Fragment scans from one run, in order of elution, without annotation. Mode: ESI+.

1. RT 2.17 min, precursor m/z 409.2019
105.0311: 59
197.2393: 59
213.9181: 62
233.0731: 68
301.0712: 57
352.1337: 55
381.0464: 64
391.1937: 248
392.1949: 180
409.2008: 999

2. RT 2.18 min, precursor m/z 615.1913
183.0337: 29
196.9229: 29
301.0726: 110
302.0780: 26
337.0034: 29
337.1026: 999
338.1099: 305
342.0048: 29
405.0150: 28
486.0571: 31

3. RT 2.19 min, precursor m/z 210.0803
105.0311: 397
106.0414: 98
117.0007: 85
127.0079: 113
131.0452: 101
149.0594: 999
150.1290: 132
169.1239: 199
181.0490: 82
210.0787: 176

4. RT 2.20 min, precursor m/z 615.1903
139.9660: 28
149.0567: 33
301.0757: 100
335.2236: 17
336.9923: 22
337.1039: 999
338.1069: 185
463.9784: 19
528.1844: 22
542.0546: 20

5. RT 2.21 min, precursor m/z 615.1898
167.1105: 19
280.0980: 21
293.1241: 23
301.0692: 137
302.0789: 24
337.0518: 28
337.1053: 999
338.1054: 222
450.9683: 23
558.0262: 22

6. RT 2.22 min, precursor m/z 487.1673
145.0473: 137
171.0352: 95
181.0484: 101
208.9890: 95
209.0797: 498
210.0863: 174
211.0967: 106
301.0764: 999
303.0797: 157
319.0853: 143

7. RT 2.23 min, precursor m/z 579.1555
267.1621: 146
301.0728: 999
301.1351: 139
316.9795: 115
337.1057: 491
338.1140: 139
339.1242: 112
365.1387: 217
366.1389: 176
577.2822: 200

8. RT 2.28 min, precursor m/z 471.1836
105.0321: 69
115.0450: 64
211.8990: 78
233.0764: 109
234.0907: 150
269.2102: 64
301.0744: 69
428.2402: 74
469.1660: 142
471.1830: 999

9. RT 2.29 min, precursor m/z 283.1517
149.0594: 75
164.9725: 39
200.1106: 43
212.9878: 37
259.0712: 37
265.1394: 131
267.1564: 41
281.0053: 45
281.1389: 92
283.1502: 999

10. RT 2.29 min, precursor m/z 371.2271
83.0476: 117
87.0421: 192
89.0586: 927
133.0843: 999
134.0922: 149
177.1140: 386
283.1734: 129
327.1970: 298
369.1858: 152
371.2317: 727

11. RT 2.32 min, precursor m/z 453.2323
138.0620: 100
225.1168: 100
242.1281: 108
242.9957: 102
289.1605: 97
293.6817: 160
435.2227: 562
436.2189: 119
451.2230: 269
453.2312: 999

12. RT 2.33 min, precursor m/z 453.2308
117.0036: 49
138.0537: 48
143.1088: 42
193.0723: 46
270.0516: 63
314.0838: 52
362.1571: 49
435.2249: 340
451.2185: 82
453.2298: 999

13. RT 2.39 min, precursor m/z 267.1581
105.0286: 51
159.0006: 57
187.0334: 101
189.0901: 51
202.1348: 69
209.0514: 57
243.9787: 61
245.0639: 63
257.1447: 53
267.1567: 999

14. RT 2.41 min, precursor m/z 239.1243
105.0325: 140
125.1137: 81
152.0718: 81
163.0779: 203
170.9491: 89
207.1010: 194
209.1003: 146
226.9912: 97
229.0940: 89
239.1274: 999

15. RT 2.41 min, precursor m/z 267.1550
100.0836: 82
167.0683: 73
168.9940: 125
194.9859: 76
213.1218: 104
249.1258: 165
251.1638: 76
260.0914: 174
264.9449: 82
267.1561: 999

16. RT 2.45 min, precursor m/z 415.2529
89.0599: 999
133.0869: 577
149.0613: 112
177.1113: 488
207.0962: 112
221.1344: 135
283.1747: 102
289.0320: 112
327.1971: 147
415.2573: 610

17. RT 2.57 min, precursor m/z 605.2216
249.1121: 46
250.1175: 37
265.1462: 36
285.0181: 35
337.1060: 79
365.1401: 79
602.2108: 117
602.7197: 77
603.2069: 38
605.2206: 999

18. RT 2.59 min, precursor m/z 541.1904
181.0507: 131
255.1278: 68
337.1055: 450
338.1183: 55
430.0641: 50
479.1838: 63
479.2429: 45
523.2731: 112
539.2637: 99
541.1930: 999

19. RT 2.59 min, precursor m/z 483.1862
145.0529: 116
155.1040: 53
204.0776: 57
205.0849: 150
206.0961: 52
207.0992: 107
219.1023: 88
277.0979: 63
303.1162: 85
481.2614: 999

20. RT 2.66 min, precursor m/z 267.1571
81.0309: 39
105.0341: 46
128.0599: 56
146.0760: 41
149.0591: 41
177.0998: 50
203.0324: 66
249.1076: 59
249.1487: 40
267.1553: 999

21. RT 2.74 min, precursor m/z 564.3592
89.0578: 417
133.0873: 471
177.1125: 294
263.0959: 94
323.1403: 91
337.1078: 457
365.1325: 137
547.3302: 989
548.3402: 212
564.3622: 999

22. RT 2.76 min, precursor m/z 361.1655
163.0764: 999
167.0690: 556
181.0852: 844
189.0905: 663
207.1039: 442
285.1080: 342
315.1249: 486
317.1379: 629
343.1506: 351
361.1669: 712

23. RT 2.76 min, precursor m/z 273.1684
110.1093: 67
133.1047: 92
193.1295: 58
228.1767: 54
243.1707: 54
245.8612: 64
252.0745: 71
253.0558: 103
271.2489: 56
273.1670: 999

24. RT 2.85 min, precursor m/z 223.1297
105.0340: 183
107.0828: 78
123.0857: 86
125.0929: 81
140.0447: 91
187.1423: 81
197.0078: 140
205.1214: 94
207.1398: 118
223.1319: 999

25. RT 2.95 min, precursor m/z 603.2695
209.0487: 33
227.0596: 130
245.0701: 256
246.0726: 29
263.0810: 290
264.0826: 31
415.1644: 999
416.1681: 187
417.1685: 39
433.1741: 46

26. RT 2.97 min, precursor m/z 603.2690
227.0598: 145
245.0706: 312
246.0755: 27
263.0807: 330
264.0829: 55
365.1404: 23
415.1651: 999
416.1690: 245
417.1662: 37
433.1795: 35

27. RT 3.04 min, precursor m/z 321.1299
151.0358: 44
175.0749: 70
215.0297: 46
251.0779: 44
279.0336: 50
283.0692: 45
303.2255: 52
304.1204: 52
319.1532: 81
321.1304: 999

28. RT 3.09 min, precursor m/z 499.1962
235.0593: 55
245.0786: 62
261.0890: 65
265.0829: 55
350.6568: 60
382.2234: 58
426.1337: 63
435.1244: 63
451.1553: 57
499.1934: 999

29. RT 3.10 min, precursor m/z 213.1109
105.0338: 187
106.0354: 283
137.0586: 41
149.0574: 263
150.0627: 561
159.0362: 46
166.0511: 41
172.0988: 41
206.9785: 50
213.1090: 999

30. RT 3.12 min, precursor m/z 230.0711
105.0335: 670
149.0601: 277
150.0634: 160
160.9903: 77
179.0016: 204
181.0383: 83
197.0125: 306
215.0227: 300
225.0657: 82
230.0708: 999

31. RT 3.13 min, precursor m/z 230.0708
105.0334: 588
149.0594: 196
150.0639: 197
160.9919: 99
163.0283: 68
179.0024: 158
197.0124: 240
207.0555: 72
215.0230: 232
230.0706: 999

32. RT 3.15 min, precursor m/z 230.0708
105.0335: 531
106.0365: 51
149.0598: 186
150.0635: 138
163.0284: 64
179.0008: 109
197.0134: 212
207.0557: 52
215.0223: 282
230.0705: 999

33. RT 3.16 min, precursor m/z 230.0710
77.0382: 66
105.0330: 587
149.0600: 144
150.0636: 174
179.0022: 114
197.0122: 249
207.0542: 100
215.0232: 268
225.0635: 72
230.0717: 999

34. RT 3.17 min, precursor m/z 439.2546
89.0584: 170
133.0865: 188
144.0777: 44
177.1129: 96
210.1157: 56
233.0428: 61
233.0792: 999
283.0224: 102
334.0987: 45
437.1239: 71

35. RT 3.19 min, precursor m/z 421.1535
105.0339: 102
149.0599: 999
150.0614: 87
211.0664: 103
211.0991: 510
229.0729: 306
233.0762: 96
247.0864: 514
248.0916: 110
421.1550: 738

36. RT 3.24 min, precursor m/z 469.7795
89.0594: 625
133.0851: 999
149.0640: 297
177.1078: 354
233.0796: 389
261.1090: 999
265.1656: 420
461.2723: 758
467.1867: 384
467.2552: 635

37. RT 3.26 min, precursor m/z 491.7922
89.0589: 972
133.0857: 877
188.1022: 715
210.1186: 999
221.1376: 296
232.1283: 342
254.1433: 415
276.1623: 323
483.2775: 995
483.7817: 565

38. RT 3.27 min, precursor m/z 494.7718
89.0599: 328
133.0858: 209
177.1131: 122
188.1066: 109
232.1267: 139
254.1431: 129
483.7817: 122
491.7643: 244
492.2587: 122
494.7742: 999

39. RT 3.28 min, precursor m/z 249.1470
129.0668: 65
145.1025: 65
152.0843: 65
209.0895: 83
215.0229: 77
220.0977: 69
230.0794: 60
231.0909: 71
236.1156: 94
249.1460: 999

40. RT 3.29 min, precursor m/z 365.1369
160.9946: 23
197.0121: 29
215.0235: 31
217.0793: 20
233.0757: 24
243.1057: 29
251.1226: 39
267.0548: 45
363.1709: 29
365.1367: 999

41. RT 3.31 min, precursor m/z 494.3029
80.0534: 139
87.0451: 105
89.0595: 999
124.0816: 234
133.0867: 795
146.0934: 115
155.0993: 200
177.1130: 827
199.1290: 264
221.1380: 343

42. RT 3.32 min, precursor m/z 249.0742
87.0779: 157
129.0141: 147
129.0515: 867
136.1179: 103
159.0985: 152
218.0545: 117
230.1004: 103
233.0766: 117
233.1672: 157
249.0746: 999

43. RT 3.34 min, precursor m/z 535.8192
89.0598: 965
133.0848: 989
166.0938: 236
177.1098: 306
188.1046: 479
210.1188: 433
232.1313: 313
254.1428: 438
527.3057: 999
527.8126: 681

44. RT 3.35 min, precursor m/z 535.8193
89.0593: 380
133.0857: 299
144.0768: 359
166.0892: 389
188.1043: 419
232.1284: 251
233.0838: 224
527.3132: 598
527.8149: 425
535.8156: 999

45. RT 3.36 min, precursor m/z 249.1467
117.0978: 37
131.0008: 25
137.0952: 30
186.0757: 33
197.0154: 27
209.0466: 51
215.0241: 68
227.0802: 32
247.0925: 27
249.1465: 999

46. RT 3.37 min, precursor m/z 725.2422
131.0880: 82
190.1255: 88
297.1458: 76
344.1016: 90
393.2125: 74
405.2255: 78
537.7330: 106
721.2117: 74
722.4115: 116
725.2395: 999

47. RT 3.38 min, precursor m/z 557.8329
89.0589: 519
133.0851: 900
166.0904: 329
221.1426: 329
232.1300: 271
254.1408: 230
277.0935: 230
549.3193: 999
549.8198: 416
555.1929: 237

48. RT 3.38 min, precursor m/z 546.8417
89.0587: 182
133.0856: 173
144.0768: 70
177.1126: 97
188.1028: 44
210.1194: 57
221.1399: 74
233.0780: 148
337.1054: 999
338.1068: 179

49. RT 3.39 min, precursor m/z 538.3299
89.0597: 999
124.0809: 231
133.0853: 769
134.0887: 136
155.1000: 521
177.1137: 750
199.1267: 348
221.1402: 417
243.1527: 285
337.1101: 154

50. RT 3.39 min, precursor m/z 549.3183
89.0605: 90
133.0851: 129
144.0751: 30
166.0899: 58
177.1135: 41
188.1022: 24
233.0799: 69
337.1046: 999
338.1096: 220
339.1152: 28

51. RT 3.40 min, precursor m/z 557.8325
89.0583: 485
144.0792: 909
164.1101: 514
166.0875: 902
177.1104: 999
276.1603: 500
337.1087: 455
365.0304: 522
549.3168: 782
550.3278: 455

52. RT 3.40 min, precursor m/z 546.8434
89.0593: 87
133.0885: 36
166.0912: 42
177.1123: 89
221.1367: 32
233.0778: 220
337.1047: 999
338.1076: 211
339.1120: 51
544.2977: 39

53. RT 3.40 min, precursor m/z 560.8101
89.0576: 413
102.0680: 169
133.0857: 552
166.0936: 192
177.1115: 287
188.1071: 171
221.1371: 260
337.1059: 225
549.3262: 218
560.8115: 999

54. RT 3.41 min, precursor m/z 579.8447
89.0587: 342
133.0844: 629
177.1123: 403
210.1195: 249
232.1294: 241
267.1563: 226
569.3568: 297
571.3307: 563
571.8411: 464
579.8463: 999

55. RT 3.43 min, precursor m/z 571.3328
89.0598: 975
133.0879: 999
166.0935: 487
177.1115: 452
188.1013: 376
210.1144: 410
221.1401: 187
232.1404: 195
338.1086: 172
365.1344: 784

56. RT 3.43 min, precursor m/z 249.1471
95.0156: 43
99.0836: 41
165.0002: 33
173.0291: 29
181.0386: 32
199.1008: 33
204.1423: 34
229.0643: 38
230.1076: 41
249.1463: 999

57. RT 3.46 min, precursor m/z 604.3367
133.0850: 81
166.0925: 99
289.1037: 221
593.3464: 99
593.8452: 77
594.3694: 68
601.3325: 161
601.8532: 163
602.3622: 94
604.3378: 999

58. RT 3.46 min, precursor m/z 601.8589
89.0592: 786
133.0852: 943
177.1144: 552
283.1726: 356
289.1076: 999
290.1042: 274
365.1366: 326
407.0654: 491
593.3251: 369
593.8478: 552

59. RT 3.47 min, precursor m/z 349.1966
119.0847: 130
135.0860: 160
173.0603: 133
235.0786: 117
255.1082: 107
277.1549: 120
293.2108: 104
302.1342: 107
302.1550: 120
349.1970: 999

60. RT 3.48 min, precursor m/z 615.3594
87.0429: 199
89.0583: 999
117.0883: 155
133.0843: 849
166.0929: 376
177.1109: 611
188.1052: 182
221.1397: 216
303.1186: 276
490.2339: 182

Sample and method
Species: Homo sapiens
Acquired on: maXis
Study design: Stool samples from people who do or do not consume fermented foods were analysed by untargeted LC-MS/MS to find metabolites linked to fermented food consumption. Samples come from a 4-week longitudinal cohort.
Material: feces
Project: Danone fermentation study
Accession: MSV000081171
